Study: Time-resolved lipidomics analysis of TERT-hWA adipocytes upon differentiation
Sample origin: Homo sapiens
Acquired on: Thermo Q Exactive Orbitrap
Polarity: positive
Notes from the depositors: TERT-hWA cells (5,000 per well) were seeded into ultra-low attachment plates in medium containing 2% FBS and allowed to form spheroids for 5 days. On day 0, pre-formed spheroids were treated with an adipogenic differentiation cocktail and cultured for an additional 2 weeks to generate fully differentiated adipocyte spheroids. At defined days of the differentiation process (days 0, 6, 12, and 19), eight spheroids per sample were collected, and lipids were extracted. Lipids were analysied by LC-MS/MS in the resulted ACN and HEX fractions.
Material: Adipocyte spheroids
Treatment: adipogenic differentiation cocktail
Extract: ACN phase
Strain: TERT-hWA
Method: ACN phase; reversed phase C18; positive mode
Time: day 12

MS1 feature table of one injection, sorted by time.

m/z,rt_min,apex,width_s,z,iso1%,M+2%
768.4945,8.71,8.6e4,19,-,-,-
800.4428,8.71,7.3e4,11,-,-,-
299.1469,8.71,4.9e4,316,-,-,-
306.1915,8.71,4.3e4,340,-,-,-
406.2443,8.71,4.0e4,239,-,-,-
252.1811,8.71,3.8e4,234,-,-,-
854.5130,8.76,1.8e5,13,1,50,-
738.5069,8.76,1.5e5,13,1,68,-
787.6190,8.76,1.2e5,13,1,44,-
922.5003,8.76,1.2e5,13,-,-,-
290.1963,8.76,8.4e4,1750,-,-,-
844.4831,8.76,7.1e4,11,-,-,-
990.4870,8.76,7.1e4,11,-,-,-
777.5383,8.76,7.0e4,11,-,-,-
393.2877,8.76,4.2e4,54,-,-,-
253.2160,8.76,3.3e4,24,-,-,-
283.1155,8.76,3.2e4,27,-,-,-
889.4975,8.76,2.8e4,19,-,-,-
778.5369,8.80,6.8e4,48,-,-,-
352.2333,8.80,5.8e4,287,-,-,-
339.2891,8.80,3.7e4,22,-,-,-
332.2434,8.80,3.1e4,22,-,-,-
283.1753,8.80,3.1e4,32,-,-,-
332.9992,8.80,2.9e4,16,-,-,-
400.2334,8.85,3.3e4,102,-,-,-
257.0998,8.85,3.3e4,43,-,-,-
878.5756,8.90,1.1e5,14,-,-,-
381.3411,8.90,3.2e4,24,-,-,-
428.8388,8.90,2.9e4,51,-,-,-
792.5759,8.94,1.5e5,22,1,43,-
481.4735,8.94,6.6e4,22,-,-,-
648.4633,8.94,5.9e4,11,-,-,-
603.4054,8.94,5.8e4,14,-,-,-
752.7916,8.94,3.7e4,51,-,-,-
399.2504,8.94,3.7e4,161,-,-,-
440.8697,8.94,2.9e4,38,-,-,-
886.7694,8.99,2.9e4,16,-,-,-
281.1651,8.99,2.9e4,16,-,-,-
271.1534,8.99,2.8e4,22,-,-,-
327.1418,9.03,5.4e4,241,-,-,-
360.8508,9.03,3.5e4,48,-,-,-
476.9060,9.03,3.0e4,27,-,-,-
880.5919,9.07,1.5e5,16,1,59,-
309.2040,9.07,5.3e4,308,-,-,-
499.2898,9.07,4.8e4,13,-,-,-
285.1311,9.07,4.7e4,293,-,-,-
803.5425,9.07,4.6e4,86,-,-,-
352.2483,9.07,3.7e4,177,-,-,-
280.8380,9.07,3.2e4,30,-,-,-
309.2837,9.07,3.0e4,27,-,-,-
495.8344,9.07,2.8e4,13,-,-,-
427.8470,9.07,2.7e4,13,-,-,-
859.5319,9.12,1.6e5,11,1,43,-
577.5199,9.12,1.3e5,13,-,-,-
837.5496,9.12,1.1e5,13,-,-,-
881.5137,9.12,7.8e4,13,-,-,-
802.5366,9.12,4.9e4,13,-,-,-
715.5111,9.12,4.9e4,32,-,-,-
340.9309,9.12,3.8e4,282,-,-,-
468.8155,9.12,3.3e4,45,-,-,-
381.1889,9.12,3.2e4,48,-,-,-
692.5236,9.17,5.6e4,24,-,-,-
764.5214,9.17,5.0e4,11,-,-,-
548.8290,9.21,8.2e4,346,-,-,-
688.5255,9.21,6.2e4,51,-,-,-
339.1418,9.21,4.2e4,158,-,-,-
260.1496,9.21,3.6e4,236,-,-,-
327.3818,9.21,3.4e4,59,-,-,-
745.5583,9.25,1.1e5,32,1,42,-
652.4501,9.25,8.4e4,11,-,-,-
909.5472,9.25,6.8e4,11,-,-,-
341.1576,9.25,5.0e4,228,-,-,-
295.1156,9.25,3.7e4,128,-,-,-
294.2643,9.25,3.3e4,32,-,-,-
777.8131,9.25,3.2e4,35,-,-,-
267.1206,9.30,5.2e4,287,-,-,-
567.8922,9.30,4.1e4,54,-,-,-
776.8071,9.30,3.5e4,51,-,-,-
834.7665,9.30,3.5e4,21,-,-,-
348.8256,9.30,3.3e4,32,-,-,-
629.3722,9.30,3.2e4,11,-,-,-
766.5613,9.34,7.4e4,11,-,-,-
505.8633,9.34,7.1e4,314,-,-,-
788.5448,9.34,6.3e4,21,-,-,-
271.1155,9.34,6.0e4,233,-,-,-
896.7981,9.34,5.3e4,279,-,-,-
309.1312,9.34,3.3e4,43,-,-,-
283.1156,9.34,3.3e4,27,-,-,-
325.1996,9.34,3.1e4,38,-,-,-
714.5079,9.39,1.0e5,46,-,-,-
646.4819,9.39,7.9e4,19,-,-,-
672.4966,9.39,6.8e4,32,-,-,-
264.9286,9.39,6.1e4,316,-,-,-
698.7923,9.39,4.2e4,48,-,-,-
709.8260,9.39,4.1e4,54,-,-,-
536.8034,9.39,3.3e4,48,-,-,-
606.7876,9.39,2.9e4,27,-,-,-
480.1586,9.39,2.8e4,27,-,-,-
559.4346,9.43,9.3e4,11,-,-,-
719.5713,9.43,6.3e4,19,-,-,-
